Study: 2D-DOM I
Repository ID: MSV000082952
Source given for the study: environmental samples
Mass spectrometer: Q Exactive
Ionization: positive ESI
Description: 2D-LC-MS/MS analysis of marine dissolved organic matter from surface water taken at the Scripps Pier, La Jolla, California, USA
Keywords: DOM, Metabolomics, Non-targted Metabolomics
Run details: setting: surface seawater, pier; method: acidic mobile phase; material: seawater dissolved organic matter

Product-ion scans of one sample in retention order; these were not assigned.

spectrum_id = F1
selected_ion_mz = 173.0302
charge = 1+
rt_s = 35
# m/z Abund
97.008 26
99.004 110
122.019 617
132.004 177
145.035 69
149.962 26
150.014 999
173.030 146

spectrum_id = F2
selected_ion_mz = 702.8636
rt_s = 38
# m/z Abund
90.977 358
158.964 453
226.951 999
294.939 60
362.926 223
430.914 54

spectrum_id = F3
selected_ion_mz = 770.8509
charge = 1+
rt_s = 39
# m/z Abund
90.977 366
93.923 43
158.965 458
165.889 43
191.020 51
203.012 48
226.952 999
330.847 47
362.926 206
430.914 151
434.493 52
650.509 51

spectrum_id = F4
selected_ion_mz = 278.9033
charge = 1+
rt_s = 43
# m/z Abund
80.948 45
88.979 36
90.977 118
149.023 700
164.930 26
210.962 57
250.955 22
278.903 999

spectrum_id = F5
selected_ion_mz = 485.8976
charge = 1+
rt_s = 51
# m/z Abund
96.068 33
116.136 37
121.928 36
155.871 38
164.991 48
208.861 41
213.152 43
282.260 41
360.374 43
414.840 927
432.850 999
450.862 92
455.866 139

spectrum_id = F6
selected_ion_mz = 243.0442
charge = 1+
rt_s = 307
# m/z Abund
113.060 25
145.105 20
179.001 109
186.149 26
187.152 84
197.012 999
207.138 35
215.023 401
220.028 193
238.039 47
243.045 25

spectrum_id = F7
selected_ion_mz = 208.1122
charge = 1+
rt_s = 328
# m/z Abund
84.960 999
102.971 253
120.981 147
125.986 179
143.997 499
162.007 54
167.013 115
208.112 562

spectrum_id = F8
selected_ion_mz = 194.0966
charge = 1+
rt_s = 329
# m/z Abund
107.050 14
135.044 162
179.131 16
194.096 999

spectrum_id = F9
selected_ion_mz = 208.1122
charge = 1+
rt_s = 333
# m/z Abund
84.960 999
102.971 231
120.981 134
125.986 176
143.997 476
162.007 49
167.013 106
208.112 520

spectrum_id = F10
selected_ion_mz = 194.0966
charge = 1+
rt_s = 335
# m/z Abund
107.049 19
135.044 216
170.973 5
194.097 999

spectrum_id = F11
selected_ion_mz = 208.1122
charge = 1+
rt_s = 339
# m/z Abund
84.960 999
102.971 246
120.981 140
125.986 168
143.997 480
162.007 51
167.013 104
208.112 438

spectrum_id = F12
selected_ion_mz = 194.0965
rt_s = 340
# m/z Abund
107.049 27
135.044 347
170.958 7
176.070 8
194.097 999

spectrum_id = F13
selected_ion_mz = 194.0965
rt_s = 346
# m/z Abund
107.050 37
135.044 460
170.958 11
170.972 9
176.071 11
194.097 999

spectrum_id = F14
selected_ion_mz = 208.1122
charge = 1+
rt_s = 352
# m/z Abund
84.960 999
102.971 267
120.981 150
125.986 185
138.992 20
143.997 518
162.007 57
167.013 124
208.112 958

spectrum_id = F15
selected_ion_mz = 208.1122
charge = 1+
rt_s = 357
# m/z Abund
84.960 706
102.971 174
120.981 104
125.986 128
143.997 347
162.007 39
167.013 80
208.112 999

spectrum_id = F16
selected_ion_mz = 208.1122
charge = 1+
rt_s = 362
# m/z Abund
84.960 999
102.971 250
120.981 153
125.986 181
143.997 485
162.007 55
167.013 106
208.112 813

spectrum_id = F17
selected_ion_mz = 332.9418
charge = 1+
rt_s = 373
# m/z Abund
220.983 142
222.981 130
289.900 35
301.900 999
332.941 58

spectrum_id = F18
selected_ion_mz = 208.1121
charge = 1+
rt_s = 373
# m/z Abund
84.960 655
102.971 157
120.981 87
125.986 116
143.997 294
162.007 33
167.013 67
208.112 999

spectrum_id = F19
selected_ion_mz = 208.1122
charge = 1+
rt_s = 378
# m/z Abund
84.960 999
102.971 245
120.981 139
125.986 181
143.997 469
162.007 53
167.013 114
208.112 616

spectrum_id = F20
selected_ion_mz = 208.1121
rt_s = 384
# m/z Abund
84.960 999
102.971 246
120.981 143
125.986 173
143.997 450
162.007 54
167.013 111
208.112 393

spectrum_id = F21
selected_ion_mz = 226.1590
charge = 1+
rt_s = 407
# m/z Abund
84.960 193
102.971 35
114.957 22
116.002 15
120.981 21
134.012 16
143.997 95
161.969 24
162.007 289
180.018 32
182.096 18
183.105 22
185.023 65
226.159 999

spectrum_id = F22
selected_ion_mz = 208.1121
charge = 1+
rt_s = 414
# m/z Abund
84.960 999
102.971 244
120.981 143
125.986 170
134.060 82
143.997 476
162.007 53
167.013 116
208.112 457

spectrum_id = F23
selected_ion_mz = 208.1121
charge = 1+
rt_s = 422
# m/z Abund
84.960 999
102.971 229
120.981 121
125.986 161
143.997 406
162.007 50
167.013 99
193.109 21
208.112 519

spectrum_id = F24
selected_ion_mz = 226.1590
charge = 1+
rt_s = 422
# m/z Abund
84.960 151
102.971 37
114.956 12
116.002 11
116.972 10
120.981 14
134.013 12
143.997 74
161.969 21
162.007 236
180.018 29
185.024 45
196.112 23
226.159 999

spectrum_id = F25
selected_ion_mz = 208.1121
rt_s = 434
# m/z Abund
84.960 999
102.971 237
120.081 943
120.981 124
125.986 178
143.997 419
162.007 41
167.013 97
208.112 973

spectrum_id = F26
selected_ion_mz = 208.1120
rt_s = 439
# m/z Abund
84.960 999
102.971 250
120.081 272
120.981 135
125.986 174
143.997 450
162.007 58
167.013 108
208.112 294

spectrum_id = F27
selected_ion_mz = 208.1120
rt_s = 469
# m/z Abund
84.960 999
102.971 231
120.081 39
120.981 129
125.986 161
143.997 432
162.007 49
167.013 110
208.112 388

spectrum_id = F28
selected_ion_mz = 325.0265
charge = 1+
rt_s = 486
# m/z Abund
123.157 49
152.832 57
167.005 162
241.758 59
279.021 79
297.032 999
299.011 236
300.696 54
315.042 633
317.022 179
320.048 159
325.025 120

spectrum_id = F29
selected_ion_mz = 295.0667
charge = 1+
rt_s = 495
# m/z Abund
81.968 23
90.977 190
91.058 42
123.080 55
158.964 99
182.918 28
266.998 150
269.014 185
283.030 999
285.013 39
285.046 432
295.067 323

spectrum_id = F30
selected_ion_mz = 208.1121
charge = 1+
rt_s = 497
# m/z Abund
84.960 999
102.971 253
120.981 149
125.986 188
143.997 494
162.007 55
167.013 130
208.112 812

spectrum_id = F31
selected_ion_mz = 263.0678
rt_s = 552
# m/z Abund
80.917 132
90.977 150
263.069 999

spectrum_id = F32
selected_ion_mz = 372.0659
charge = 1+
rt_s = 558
# m/z Abund
98.985 999
174.992 354
251.000 215
283.263 129
327.009 93

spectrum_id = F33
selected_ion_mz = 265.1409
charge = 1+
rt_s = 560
# m/z Abund
248.067 53
265.141 999

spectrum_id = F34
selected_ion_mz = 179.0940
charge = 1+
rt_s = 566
# m/z Abund
107.073 64
134.060 877
134.097 34
150.055 89
151.063 999
164.071 54
179.095 319

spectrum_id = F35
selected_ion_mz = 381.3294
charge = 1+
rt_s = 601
# m/z Abund
95.016 9
113.017 15
129.048 140
131.027 24
145.043 192
147.022 17
237.090 11
283.189 23
325.199 27
336.342 7
347.288 24
363.318 72
365.299 34
381.329 999

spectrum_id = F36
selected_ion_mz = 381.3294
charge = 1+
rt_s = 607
# m/z Abund
89.072 7
95.016 11
113.017 10
129.048 118
131.027 16
145.043 146
147.022 15
345.268 8
347.288 28
356.966 6
361.304 7
363.318 55
365.299 30
381.329 999

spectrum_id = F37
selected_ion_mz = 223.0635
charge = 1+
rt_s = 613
# m/z Abund
105.034 56
145.028 38
152.062 77
153.070 80
165.070 105
166.078 30
167.086 999
177.070 76
178.078 111
179.086 45
181.065 100
194.073 57
195.080 581
205.076 29

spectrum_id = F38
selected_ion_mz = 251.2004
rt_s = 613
# m/z Abund
145.028 48
152.062 71
153.070 66
165.070 81
167.086 999
177.070 69
178.078 167
179.086 147
181.065 79
194.073 54
195.080 715
205.064 121
223.075 860
233.060 161

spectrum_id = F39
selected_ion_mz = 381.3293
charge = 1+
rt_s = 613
# m/z Abund
95.016 12
113.017 14
114.152 6
129.048 141
131.027 17
145.043 185
147.022 11
276.743 6
338.249 12
345.277 8
347.287 28
363.318 75
365.299 40
381.330 999

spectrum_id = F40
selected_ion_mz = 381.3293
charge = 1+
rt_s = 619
# m/z Abund
113.017 15
129.048 149
131.027 24
145.043 191
147.022 13
347.288 28
363.319 79
365.299 40
381.329 999

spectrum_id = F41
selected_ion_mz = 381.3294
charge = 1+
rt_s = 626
# m/z Abund
113.017 9
129.048 143
131.027 31
145.043 174
147.022 13
181.155 6
188.146 6
313.176 13
347.288 27
363.319 73
365.297 33
381.329 999

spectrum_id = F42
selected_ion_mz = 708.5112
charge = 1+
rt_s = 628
# m/z Abund
253.168 26
327.077 122
370.755 20
383.140 289
414.882 20
439.203 528
495.266 999
551.329 494
607.391 638
663.454 378

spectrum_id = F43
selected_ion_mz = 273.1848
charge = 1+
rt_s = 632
# m/z Abund
83.086 165
89.060 585
97.102 243
129.070 602
157.101 170
159.117 408
171.117 267
181.102 286
185.133 524
203.106 172
227.180 453
237.164 999
255.174 710
273.183 525

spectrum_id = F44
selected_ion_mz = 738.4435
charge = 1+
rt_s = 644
# m/z Abund
75.100 122
153.054 61
181.049 89
191.107 48
209.117 319
237.112 999
293.174 226
411.235 94
490.011 46
652.986 44
703.401 148

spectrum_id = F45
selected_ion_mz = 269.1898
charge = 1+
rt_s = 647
# m/z Abund
171.081 539
213.127 999
226.135 69
227.143 609
269.189 730

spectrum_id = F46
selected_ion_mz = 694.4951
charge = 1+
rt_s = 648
# m/z Abund
327.079 98
383.140 261
439.203 567
495.266 999
551.328 471
607.391 541
663.454 323

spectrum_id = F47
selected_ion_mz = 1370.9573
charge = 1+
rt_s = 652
# m/z Abund
327.078 48
383.140 187
439.203 462
495.266 999
551.329 460
607.392 399
663.453 663
708.504 48

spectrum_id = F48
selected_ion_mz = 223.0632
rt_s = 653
# m/z Abund
91.058 72
104.986 44
112.967 105
140.961 64
149.023 272
158.972 92
207.032 118
209.011 66
223.063 999

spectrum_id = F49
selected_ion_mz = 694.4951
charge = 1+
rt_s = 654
# m/z Abund
327.078 123
383.141 310
439.203 552
495.266 999
551.329 472
607.391 471
663.454 333

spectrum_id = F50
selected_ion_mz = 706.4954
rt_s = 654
# m/z Abund
91.058 63
327.079 163
329.197 46
383.139 263
418.992 56
439.204 527
495.266 999
496.269 102
551.328 494
552.333 45
553.338 53
607.391 463
663.452 311
665.456 45

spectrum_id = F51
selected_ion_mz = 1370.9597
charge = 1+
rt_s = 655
# m/z Abund
327.079 66
383.141 272
384.142 73
439.204 511
440.207 219
495.266 999
496.270 599
551.329 518
552.332 331
607.391 485
608.394 375
663.454 688
664.457 571
708.507 57

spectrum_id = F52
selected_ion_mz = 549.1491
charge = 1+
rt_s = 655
# m/z Abund
167.056 49
211.028 240
223.064 522
225.043 696
227.022 702
229.003 119
245.032 53
250.039 39
251.095 999
281.050 70
283.030 390
285.046 131
299.062 779
327.093 478

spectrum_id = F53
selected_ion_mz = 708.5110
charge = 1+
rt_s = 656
# m/z Abund
327.078 144
383.140 336
439.203 581
495.266 999
551.328 487
607.391 499
663.453 354

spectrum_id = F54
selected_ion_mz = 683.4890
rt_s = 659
# m/z Abund
384.144 210
385.148 332
386.150 177
440.208 278
441.209 534
442.213 354
496.270 332
497.273 963
498.275 999
553.336 340
554.339 579
609.396 331
610.402 877
666.463 618

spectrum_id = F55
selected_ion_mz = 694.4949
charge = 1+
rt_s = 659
# m/z Abund
327.078 134
383.141 295
439.203 563
495.266 999
551.329 566
607.391 591
663.453 404

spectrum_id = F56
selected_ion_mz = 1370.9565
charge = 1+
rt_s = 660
# m/z Abund
327.077 63
383.141 228
439.203 533
495.266 999
551.329 481
607.391 490
663.454 714
708.513 61

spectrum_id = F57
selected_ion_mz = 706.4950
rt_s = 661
# m/z Abund
91.058 78
223.064 32
285.008 35
327.077 151
359.031 46
383.141 371
439.204 642
495.265 999
496.265 51
497.273 45
551.328 573
607.391 519
609.395 41
663.453 321

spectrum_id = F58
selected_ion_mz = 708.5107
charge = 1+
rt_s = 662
# m/z Abund
327.078 168
383.141 381
439.203 632
495.266 999
551.329 508
607.391 583
663.454 422

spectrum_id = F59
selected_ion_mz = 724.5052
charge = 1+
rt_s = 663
# m/z Abund
327.076 237
381.125 186
383.141 425
437.188 202
439.203 583
455.199 196
493.252 304
495.267 141
511.261 936
549.313 100
551.328 93
567.324 840
623.387 999
679.449 823

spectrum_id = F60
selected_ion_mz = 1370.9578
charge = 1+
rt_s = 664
# m/z Abund
327.077 47
383.141 184
439.203 480
495.266 999
551.329 541
607.391 566
663.454 870
708.512 72
